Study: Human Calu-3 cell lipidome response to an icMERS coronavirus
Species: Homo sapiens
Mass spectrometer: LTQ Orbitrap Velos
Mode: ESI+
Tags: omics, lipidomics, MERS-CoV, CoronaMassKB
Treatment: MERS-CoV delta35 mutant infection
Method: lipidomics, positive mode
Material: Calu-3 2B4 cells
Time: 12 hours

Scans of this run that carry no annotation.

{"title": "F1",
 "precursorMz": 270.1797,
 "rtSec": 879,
 "peaks": [[96.9184, 12], [169.0936, 9], [182.0524, 5], [184.2017, 7], [185.0599, 10], [187.0808, 7], [191.1993, 5], [194.2426, 5], [197.1925, 8], [210.1682, 5], [217.1857, 9], [228.1681, 6], [234.2523, 27], [235.1802, 68], [242.2886, 8], [252.2051, 95], [253.2401, 100]]}

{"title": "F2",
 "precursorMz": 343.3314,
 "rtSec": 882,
 "peaks": [[105.0327, 100], [153.0594, 39], [154.0971, 41], [156.9991, 39], [157.8946, 47], [261.0883, 43], [326.2363, 33], [329.3678, 41], [341.2269, 76]]}

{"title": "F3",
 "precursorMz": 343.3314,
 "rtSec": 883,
 "peaks": [[119.0000, 5], [180.1435, 7], [189.2065, 9], [205.1541, 6], [223.1913, 16], [224.0983, 15], [229.1123, 5], [239.0590, 5], [243.0792, 8], [245.2197, 12], [257.1744, 6], [269.1200, 9], [271.1466, 7], [280.3362, 28], [283.2811, 21], [284.2672, 9], [285.1582, 13], [287.2414, 14], [297.2711, 7], [298.2966, 17], [302.2665, 8], [307.3588, 10], [312.9138, 10], [315.2543, 8], [316.3807, 12], [325.3593, 100], [326.1879, 33], [341.3536, 14]]}

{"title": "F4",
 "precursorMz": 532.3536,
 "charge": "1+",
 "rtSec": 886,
 "peaks": [[319.1078, 5], [375.1714, 100], [431.2336, 86], [487.2963, 32], [532.3535, 6]]}

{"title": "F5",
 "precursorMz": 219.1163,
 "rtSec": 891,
 "peaks": [[89.1035, 1], [91.0943, 100], [95.0701, 5], [97.0768, 1], [105.0238, 4], [107.0802, 3], [111.1039, 13], [121.0186, 23], [123.0883, 12], [135.0481, 20], [141.0328, 58], [142.0759, 5], [149.0880, 24], [161.1833, 2], [163.1542, 16], [173.0104, 2], [175.2064, 4], [176.0125, 3], [177.1545, 18], [178.1814, 11], [179.0927, 2], [185.0760, 2], [187.1785, 2], [191.0309, 10], [201.1358, 83], [202.1013, 2], [203.0421, 8]]}

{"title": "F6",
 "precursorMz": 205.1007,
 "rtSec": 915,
 "peaks": [[93.0274, 4], [97.0113, 4], [98.9360, 3], [107.1098, 11], [107.9497, 5], [119.1124, 11], [135.1504, 94], [145.0271, 8], [146.9906, 6], [149.0311, 59], [159.0621, 9], [163.1489, 57], [164.0140, 13], [165.0678, 8], [177.1898, 23], [187.0745, 100], [188.0717, 17], [190.2269, 13], [198.0719, 6], [199.0355, 5], [200.0652, 14], [201.1907, 25], [202.1542, 46], [203.0580, 61]]}

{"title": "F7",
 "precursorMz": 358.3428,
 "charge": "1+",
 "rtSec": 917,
 "peaks": [[189.0880, 1], [253.1549, 4], [271.1569, 2], [285.3163, 2], [294.0812, 2], [298.3092, 2], [301.1919, 1], [302.2100, 2], [303.2815, 1], [320.2835, 100], [321.3272, 7], [324.0201, 1], [330.3987, 2], [340.3234, 5], [341.3047, 8], [342.2105, 2]]}

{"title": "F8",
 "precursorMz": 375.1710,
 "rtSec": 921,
 "peaks": [[263.0462, 25], [319.1086, 100], [375.1713, 97]]}

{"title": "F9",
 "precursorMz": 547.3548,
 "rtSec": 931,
 "peaks": [[100.0738, 16], [102.9368, 18], [128.9539, 18], [133.0857, 88], [165.0907, 26], [165.1217, 17], [189.2247, 17], [207.9980, 100], [216.2079, 18], [266.1378, 20], [291.2326, 33], [292.2344, 29], [340.2916, 39], [348.0324, 19], [375.1705, 33], [431.2329, 23], [436.2466, 18], [459.6705, 15], [487.3107, 17]]}

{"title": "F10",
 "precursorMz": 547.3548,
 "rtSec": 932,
 "peaks": [[163.9588, 2], [207.9964, 5], [209.0895, 1], [252.1360, 1], [305.1824, 1], [318.2431, 1], [404.3632, 1], [407.3738, 5], [425.2657, 1], [427.1801, 1], [459.2190, 2], [462.2992, 2], [471.4615, 1], [487.4260, 47], [488.5502, 2], [502.3458, 1], [503.3247, 1], [505.2447, 60], [511.5419, 1], [512.4284, 3], [521.9714, 1], [529.5570, 16], [530.4490, 100]]}

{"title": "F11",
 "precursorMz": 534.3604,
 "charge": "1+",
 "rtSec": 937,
 "peaks": [[96.9189, 1], [103.0846, 2], [112.0452, 2], [164.0585, 1], [243.0198, 2], [320.1114, 3], [321.1129, 4], [375.1720, 17], [376.1746, 78], [377.1774, 100], [431.2314, 5], [432.2368, 38], [433.2401, 95], [488.3012, 6], [489.3029, 38], [534.3555, 5]]}

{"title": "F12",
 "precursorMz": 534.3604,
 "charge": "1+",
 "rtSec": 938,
 "peaks": [[432.3301, 7], [433.2780, 17], [487.4919, 2], [488.4683, 21], [489.3647, 100]]}
